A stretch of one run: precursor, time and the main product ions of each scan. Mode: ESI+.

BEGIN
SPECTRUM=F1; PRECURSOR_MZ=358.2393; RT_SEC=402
M/Z	Relative
90.9808	83
91.0624	88
105.0315	65
146.1040	71
153.0301	51
153.0473	56
159.0217	62
159.0793	83
163.0783	46
171.0067	14
173.0587	87
177.0170	74
181.0226	63
197.1919	88
219.1757	88
220.9333	42
226.8706	64
245.1578	86
266.2744	72
288.9115	22
294.1182	53
323.2105	51
333.1861	68
341.2082	100
341.2611	18
342.1762	60
342.2216	82
343.2581	72
END

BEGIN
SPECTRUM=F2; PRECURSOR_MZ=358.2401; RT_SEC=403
M/Z	Relative
89.0570	51
105.0315	69
113.0999	52
121.1014	44
125.0712	25
125.0934	67
133.1180	28
163.0779	68
197.2254	73
213.0330	22
226.1884	34
240.1289	55
241.1991	32
273.1827	28
276.2907	100
277.2126	55
281.2521	34
287.2278	12
288.9284	55
295.9039	39
307.8856	10
325.2687	15
339.2516	25
339.7168	25
341.2181	41
342.2203	32
342.8458	44
343.2176	51
343.3023	61
350.2062	52
END

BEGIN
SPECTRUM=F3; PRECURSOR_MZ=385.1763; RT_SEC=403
M/Z	Relative
129.9331	29
193.1455	17
201.1420	11
256.9564	27
273.0809	20
275.1610	21
301.0418	18
301.1315	16
305.2090	10
310.3095	21
324.3193	13
336.9232	21
341.2574	7
343.1734	15
360.2255	25
360.6587	16
376.8321	18
383.1292	17
383.1821	25
383.2265	31
385.1801	100
END

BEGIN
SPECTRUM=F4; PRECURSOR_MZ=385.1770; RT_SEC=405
M/Z	Relative
149.1304	31
239.2365	38
283.1992	43
283.2628	24
289.1009	33
297.2769	38
300.8247	29
310.3043	10
324.3259	22
325.2438	27
325.3370	33
329.0083	22
340.8867	26
383.1924	62
383.2344	26
385.1765	100
END

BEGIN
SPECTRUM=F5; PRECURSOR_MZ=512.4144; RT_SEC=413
M/Z	Relative
80.9455	16
83.0462	25
133.0874	50
151.1108	21
153.1803	19
169.1972	28
177.1143	70
211.9524	21
222.1497	24
245.1364	20
265.1470	18
266.1612	21
283.2263	23
301.2872	19
309.1920	17
327.2145	38
327.2837	27
345.3132	26
378.3315	17
385.1720	19
387.1736	23
394.7973	24
397.2778	15
403.1997	23
407.3418	24
419.4348	15
449.0290	21
451.3489	16
453.2642	14
495.3834	100
496.3892	63
497.4044	23
509.2993	26
509.4025	16
510.3317	16
512.4078	79
END

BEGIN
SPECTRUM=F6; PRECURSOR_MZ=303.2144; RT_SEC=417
M/Z	Relative
82.8885	56
89.0237	50
113.0601	89
142.9018	42
144.0853	53
145.0366	16
145.0872	100
146.0919	46
219.1580	43
231.2089	29
258.0090	35
267.2224	23
274.2088	33
282.9248	55
END

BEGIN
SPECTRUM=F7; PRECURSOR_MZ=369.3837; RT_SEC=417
M/Z	Relative
101.0582	35
104.0680	31
121.0663	29
143.9970	14
151.1423	28
216.9154	28
227.8717	42
233.0079	22
268.2600	41
279.8635	23
289.0906	18
300.8625	29
301.1073	25
301.1315	13
324.2513	7
324.3258	48
324.7920	7
324.8780	14
325.1468	14
325.1719	10
325.3292	29
325.9718	8
326.3272	27
331.7434	8
349.6706	37
355.0591	27
367.2792	100
367.8522	39
END

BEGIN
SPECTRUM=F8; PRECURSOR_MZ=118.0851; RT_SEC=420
M/Z	Relative
117.1031	27
118.0861	100
118.3260	18
END

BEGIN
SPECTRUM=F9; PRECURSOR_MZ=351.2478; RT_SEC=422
M/Z	Relative
89.0587	23
113.1401	21
115.0789	23
124.0794	18
134.1568	9
140.0761	20
151.0933	100
184.2114	26
216.9242	15
229.1881	16
241.1868	21
305.8554	20
333.2991	42
334.2938	16
349.2731	17
351.2437	56
END

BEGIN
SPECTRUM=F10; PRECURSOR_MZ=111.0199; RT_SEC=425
M/Z	Relative
78.0018	48
79.0164	9
87.0053	37
88.0226	41
91.0264	38
97.0278	100
99.0102	47
108.9589	24
109.0282	54
END

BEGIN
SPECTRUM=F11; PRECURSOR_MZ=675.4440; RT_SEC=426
M/Z	Relative
109.0627	49
131.0686	43
133.0837	100
168.1076	61
199.1144	47
219.2053	46
243.1451	44
245.1797	48
283.2705	77
286.9047	46
312.3001	43
341.1475	55
341.2503	51
342.9932	46
353.2188	39
374.9014	51
378.1803	65
384.7888	43
414.7614	43
427.3741	39
436.3844	48
446.8156	45
453.3399	62
454.3775	39
459.3106	50
472.2890	40
487.3072	52
528.9602	39
558.0159	42
591.3963	53
621.4225	48
654.0516	47
672.5854	46
673.1888	57
673.4261	56
673.4911	43
END

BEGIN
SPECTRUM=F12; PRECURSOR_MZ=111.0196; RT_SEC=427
M/Z	Relative
88.0225	70
97.0284	68
98.9846	18
99.0146	100
99.0756	16
99.8845	27
99.9303	9
END

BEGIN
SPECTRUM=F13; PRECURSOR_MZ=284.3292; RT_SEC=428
M/Z	Relative
80.9472	46
90.9770	30
114.8381	45
167.1372	22
216.9242	55
244.9680	32
256.2654	33
257.2465	39
284.3334	100
END

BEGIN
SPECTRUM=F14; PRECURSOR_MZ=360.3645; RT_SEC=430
M/Z	Relative
111.1215	25
163.0746	100
164.9190	65
181.0843	68
221.1788	44
268.3025	79
269.3015	70
275.0755	92
293.1986	45
294.1627	42
303.2502	61
320.0982	28
343.0817	68
358.3653	93
END

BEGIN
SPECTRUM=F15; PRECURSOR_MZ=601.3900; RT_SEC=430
M/Z	Relative
95.0879	38
102.0650	45
113.1318	29
133.0906	58
137.1273	43
139.0733	40
143.0707	41
151.1473	44
160.0462	43
165.0876	34
166.0852	40
177.1123	41
184.8894	29
186.1214	38
199.1249	45
208.1348	34
230.1493	41
231.1456	39
283.2630	100
284.2742	38
288.9084	30
327.2799	29
333.1646	43
349.7788	40
385.2687	44
399.2017	36
401.2897	31
419.2270	36
428.2542	28
525.2726	32
545.1953	32
559.2330	36
563.4578	39
569.4383	27
587.3088	45
595.8574	33
END

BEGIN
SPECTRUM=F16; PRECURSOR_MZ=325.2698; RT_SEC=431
M/Z	Relative
82.9410	11
104.0031	48
121.1058	100
135.0124	44
160.1090	48
167.1475	11
183.1042	44
191.0625	39
307.2700	45
309.1531	37
309.2196	41
315.1803	30
323.2570	29
END

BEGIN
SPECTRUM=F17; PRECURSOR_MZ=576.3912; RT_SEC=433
M/Z	Relative
81.0581	46
89.0578	48
131.0822	50
133.0813	42
144.0376	39
168.0276	52
177.1069	62
199.1227	59
210.9086	42
215.2089	55
265.0883	38
283.1690	57
283.2593	46
301.2108	44
309.2754	50
359.7230	33
373.2210	40
397.3416	40
398.3557	35
435.3549	45
444.8005	58
447.6855	68
479.3987	34
480.3938	32
496.4182	100
509.7338	45
510.3623	37
511.3733	36
512.7949	40
515.2061	34
516.2986	59
522.3011	34
556.4763	34
573.1582	42
573.4676	60
574.3804	39
END

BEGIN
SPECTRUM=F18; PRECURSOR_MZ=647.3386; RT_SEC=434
M/Z	Relative
97.0656	25
135.1094	18
140.0761	24
171.0951	16
173.0770	14
201.1138	27
209.0850	26
230.9973	15
283.1656	17
287.2918	29
296.1399	23
307.9449	16
309.1286	23
309.2725	21
331.1860	16
351.2262	15
393.2104	17
401.3121	38
417.2791	15
421.2479	18
443.0916	24
469.3125	16
476.8229	24
497.2796	23
501.3085	16
509.3792	24
527.3890	21
528.4022	18
535.9784	17
580.9613	17
587.0289	17
587.1974	16
610.3268	16
624.8859	19
645.3919	19
647.3354	100
END

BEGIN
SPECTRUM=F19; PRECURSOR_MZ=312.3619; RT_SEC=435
M/Z	Relative
102.9838	1
137.0946	6
137.1295	10
141.1628	7
149.1230	6
152.1068	5
152.9489	6
163.1595	10
168.1590	9
198.9628	9
228.9172	5
237.1562	7
237.2296	8
270.0505	6
275.2665	5
289.0872	4
293.2845	11
294.2954	16
297.2425	9
310.2445	8
312.3606	100
END

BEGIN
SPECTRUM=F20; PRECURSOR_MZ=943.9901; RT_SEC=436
M/Z	Relative
159.1094	50
205.1284	41
227.1341	44
288.9216	36
316.1409	37
367.8102	29
368.8022	28
390.7701	44
416.7229	33
452.2524	50
453.2084	33
465.1571	29
513.1505	30
548.1136	25
549.1473	48
597.2988	32
615.3810	26
625.2834	34
654.3358	26
657.3446	32
684.0791	43
684.3859	27
722.1183	29
746.4175	26
752.1312	65
765.5313	38
873.1342	30
873.4161	27
875.6678	27
876.3974	31
887.8044	35
896.7413	31
901.3729	52
939.5488	50
941.4509	73
943.9994	100
END

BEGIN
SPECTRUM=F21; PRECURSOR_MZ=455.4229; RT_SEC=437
M/Z	Relative
129.0508	25
173.1319	23
195.2065	22
237.1011	17
243.1388	17
257.1221	16
263.1273	17
266.2808	24
282.2765	21
296.9170	16
308.2310	20
309.3209	23
311.2504	27
319.9592	14
320.0268	17
336.4162	23
339.2663	19
341.1106	14
351.1592	15
352.3510	100
352.4321	19
353.3567	51
353.6521	24
354.6622	4
354.8082	12
357.0397	25
363.0714	7
387.8324	28
389.3293	18
436.3302	17
437.3897	16
440.4008	7
441.3233	13
449.2433	12
455.4177	19
END

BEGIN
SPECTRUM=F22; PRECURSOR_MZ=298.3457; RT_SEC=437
M/Z	Relative
119.0884	35
162.9006	27
239.2303	13
252.8779	49
256.2733	32
261.2314	30
261.2539	18
265.1434	32
274.0179	28
280.2694	39
298.3469	100
END

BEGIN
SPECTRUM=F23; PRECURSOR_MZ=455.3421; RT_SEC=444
M/Z	Relative
89.0589	50
104.1065	43
139.0756	45
141.1676	39
155.1003	40
173.0954	45
175.0336	35
178.1137	35
203.1771	47
242.8506	34
243.1667	40
254.1380	55
255.9473	44
318.9325	34
327.7618	39
329.2030	38
329.2968	42
340.7162	58
352.3636	47
358.8301	43
362.7685	42
365.0553	53
365.6784	62
376.7898	39
381.3414	45
402.2178	53
435.3343	37
446.8302	78
447.3240	100
447.3535	48
447.7951	47
449.3023	49
451.1752	47
452.5106	98
453.3374	44
455.3441	35
END

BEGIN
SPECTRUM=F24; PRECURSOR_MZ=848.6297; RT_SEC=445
M/Z	Relative
87.0441	26
89.0582	27
125.1333	20
131.0615	24
133.0841	44
134.0898	24
217.1963	24
228.1356	23
233.0713	20
241.2481	20
283.2690	24
311.2955	20
314.1994	22
317.1699	18
362.8891	18
363.2186	20
373.2090	26
401.2529	21
423.2531	25
479.2824	19
489.1555	25
625.7302	20
641.3666	28
642.2480	20
674.3846	26
686.1700	27
716.1733	25
749.5048	21
750.5446	21
806.3221	25
807.9989	38
831.5797	21
845.4363	20
845.5751	19
846.5639	20
848.6185	100
END

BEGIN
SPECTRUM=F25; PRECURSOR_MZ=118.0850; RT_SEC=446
M/Z	Relative
117.3827	8
118.0838	100
118.3128	12
118.5335	10
END

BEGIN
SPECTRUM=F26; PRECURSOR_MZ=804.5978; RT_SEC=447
M/Z	Relative
78.9386	28
117.0921	29
128.1467	29
133.0827	30
139.1457	32
177.1140	47
181.1562	27
221.1370	28
307.1810	30
325.2747	28
335.2427	26
335.3155	28
353.2150	32
380.1422	23
385.2835	26
391.1903	28
412.7187	29
425.3743	26
434.1606	23
441.2810	40
450.8073	24
465.2296	23
469.3205	34
475.4342	23
488.8303	26
536.8295	24
585.4205	23
618.3873	23
626.8099	30
635.3646	31
638.3898	24
700.2286	32
734.4567	23
756.7608	32
767.9857	23
804.6049	100
END

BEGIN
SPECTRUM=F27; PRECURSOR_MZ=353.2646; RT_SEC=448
M/Z	Relative
90.9751	8
113.0830	8
115.0533	9
116.9675	5
121.0685	9
129.1005	7
135.1117	9
140.9102	9
158.9715	8
162.8803	6
216.9241	7
219.0079	6
222.0664	6
226.9424	6
237.2266	6
253.7922	6
267.0924	2
297.2733	7
311.1732	7
312.1980	8
319.2945	1
329.1631	5
329.1884	8
331.3019	10
334.2683	6
350.3214	4
351.2858	7
353.2666	100
END

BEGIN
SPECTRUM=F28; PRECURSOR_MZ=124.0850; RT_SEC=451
M/Z	Relative
90.5263	100
113.0429	13
END

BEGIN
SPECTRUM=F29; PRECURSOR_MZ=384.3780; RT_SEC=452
M/Z	Relative
96.0867	28
120.9854	34
130.0576	25
175.1229	30
189.8415	5
190.9250	49
214.1660	38
240.2551	30
248.8192	35
272.0665	26
274.2152	18
274.3403	27
299.0582	36
303.8004	9
306.2759	52
311.2010	42
312.1768	23
335.2138	54
336.3665	46
337.1748	10
346.2033	27
348.3525	41
349.3322	31
366.2942	27
366.3731	100
367.3777	57
368.2791	14
370.7018	34
382.3394	30
END

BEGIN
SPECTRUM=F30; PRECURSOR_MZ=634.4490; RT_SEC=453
M/Z	Relative
133.0881	42
158.9664	31
159.0692	41
184.9756	33
191.1750	32
251.1703	36
252.0249	28
253.1496	41
255.0668	43
282.2630	31
298.9756	38
310.2584	52
311.2922	28
333.1678	32
353.0577	30
353.2818	31
382.2694	27
384.1958	35
432.9149	32
462.7077	26
501.1703	31
521.7739	30
562.1789	31
566.2446	28
567.3331	28
593.7329	27
594.7797	50
595.4441	26
615.4448	29
631.3276	43
631.4175	34
631.5224	42
631.7622	29
632.2720	27
632.4570	34
634.4449	100
END

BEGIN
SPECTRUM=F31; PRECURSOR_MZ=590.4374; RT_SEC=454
M/Z	Relative
90.9769	28
97.0987	16
141.0753	28
181.1535	23
188.1497	24
189.0998	27
200.1730	30
229.1456	20
232.2163	32
245.1326	26
279.1254	36
283.2623	45
289.1849	28
291.1626	29
302.1635	16
313.2664	23
325.2110	18
338.8229	20
395.1558	18
420.3666	21
421.3739	26
427.3446	25
440.3169	19
456.1710	22
506.0013	25
523.3824	24
535.1865	35
546.3366	20
556.3162	24
570.4290	18
574.3528	23
575.5206	21
587.4164	30
587.5967	19
588.3984	17
590.4288	100
END

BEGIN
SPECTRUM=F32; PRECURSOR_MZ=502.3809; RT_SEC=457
M/Z	Relative
98.9214	26
140.0645	22
156.0775	29
177.1098	25
184.8868	21
201.1028	6
206.1093	27
211.0417	26
213.1145	22
214.0297	32
224.2465	29
250.2360	27
311.7771	45
317.8757	8
340.2780	14
362.9317	26
401.1624	6
415.2558	31
446.2236	26
450.3484	24
457.9997	24
467.3943	40
482.3612	19
482.4005	25
483.3484	33
485.3128	19
496.6864	21
500.4266	23
502.3810	100
END

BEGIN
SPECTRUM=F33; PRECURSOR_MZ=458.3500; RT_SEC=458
M/Z	Relative
172.0923	29
175.0098	19
189.1109	21
210.0548	21
230.1671	15
256.8193	18
289.2639	11
302.7964	21
306.9617	6
326.2804	26
344.8767	12
346.8102	6
359.3054	36
383.3336	31
392.7807	14
428.2043	22
437.1692	27
439.3582	17
440.3922	16
444.2848	18
450.7780	14
458.3535	100
END

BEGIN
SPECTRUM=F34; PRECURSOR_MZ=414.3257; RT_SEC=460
M/Z	Relative
115.0809	91
120.0861	100
124.8311	45
153.0520	77
157.0472	49
212.9777	49
229.0524	57
232.2103	62
242.8534	69
280.8785	57
311.2185	84
341.2020	53
360.2734	69
367.4135	72
373.0671	45
408.9111	24
411.3226	62
END

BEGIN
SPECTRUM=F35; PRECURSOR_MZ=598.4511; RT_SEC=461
M/Z	Relative
89.0588	46
95.0858	41
117.0901	42
121.0138	41
125.0689	44
175.0966	50
180.9905	41
183.1095	42
191.0130	61
210.1081	52
244.9854	44
262.9951	61
267.2613	50
271.0740	41
272.9954	50
275.0818	65
284.8541	42
285.2199	62
287.1469	46
311.2961	98
354.3365	43
363.1698	42
365.1842	46
372.7256	52
385.2292	41
387.7735	53
393.2182	48
426.3511	42
482.9675	74
484.1172	51
515.1879	49
528.2559	64
538.3004	62
595.3860	46
595.8907	46
598.4589	100
END

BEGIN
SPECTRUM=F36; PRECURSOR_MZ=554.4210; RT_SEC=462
M/Z	Relative
102.0658	23
113.1316	24
131.0684	46
133.0803	29
133.0929	21
145.0964	25
155.0977	27
175.1333	21
177.1082	21
210.1181	37
226.9422	23
240.1657	22
249.1109	29
264.9296	30
301.1416	24
315.2753	29
327.2146	23
328.2078	22
353.9584	28
355.1974	21
356.1835	25
357.8889	28
381.3332	27
427.2585	26
437.2397	21
459.1822	27
462.7675	22
509.1949	23
509.3878	31
537.3922	25
537.4357	28
539.3937	25
546.3043	23
548.1924	22
551.6001	31
554.4238	100
END

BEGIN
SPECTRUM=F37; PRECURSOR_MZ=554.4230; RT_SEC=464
M/Z	Relative
89.0560	79
90.9751	59
133.0859	67
140.9621	64
168.0327	79
177.1169	100
179.1073	78
184.8931	74
201.0856	87
221.1343	64
226.9454	68
227.1192	70
249.1268	53
271.2639	64
274.1529	64
293.2358	67
309.2789	58
311.2928	71
311.3275	57
312.3034	71
315.2967	74
333.2333	57
337.2991	64
350.8389	66
355.2352	55
408.3649	63
429.0894	67
445.0773	61
465.3888	58
481.7234	68
496.1498	76
509.3994	70
540.4936	63
551.3812	64
551.5865	55
552.3992	82
END

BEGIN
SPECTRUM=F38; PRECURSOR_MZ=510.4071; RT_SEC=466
M/Z	Relative
91.0662	55
113.1296	85
123.9422	71
147.0114	73
158.9616	89
177.1109	100
189.1631	98
211.1022	56
216.1228	97
227.1643	66
244.8375	74
266.1351	55
283.1625	98
284.9282	61
285.3243	92
303.1982	89
307.8579	56
309.2198	56
311.2120	73
338.0958	56
356.8109	66
381.3300	63
393.1044	89
447.3453	100
463.8123	71
465.3916	79
469.3258	95
469.3689	56
488.1239	89
489.8119	95
492.4685	71
493.3897	95
493.4528	65
495.3845	76
507.3224	97
508.5455	71
END

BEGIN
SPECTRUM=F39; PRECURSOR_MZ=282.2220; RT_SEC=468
M/Z	Relative
80.9418	10
96.8875	9
124.9712	12
134.0984	13
151.1449	4
195.1038	9
210.1242	10
211.1311	12
238.8708	8
239.1873	10
249.7454	3
256.8673	8
263.2307	4
282.2204	100
END

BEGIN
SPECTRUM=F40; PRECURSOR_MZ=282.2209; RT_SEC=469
M/Z	Relative
124.9378	11
157.1220	10
167.1114	18
181.0760	15
183.2143	17
210.1254	32
265.3084	14
282.2229	100
END

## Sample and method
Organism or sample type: Homo sapiens
Acquired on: maXis
Method: C18 positive ESI, maXis Q-TOF
Treatment: personal products before study
Clinical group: healthy
Time: week 0.5
Material: skin swab, Foot
Dataset: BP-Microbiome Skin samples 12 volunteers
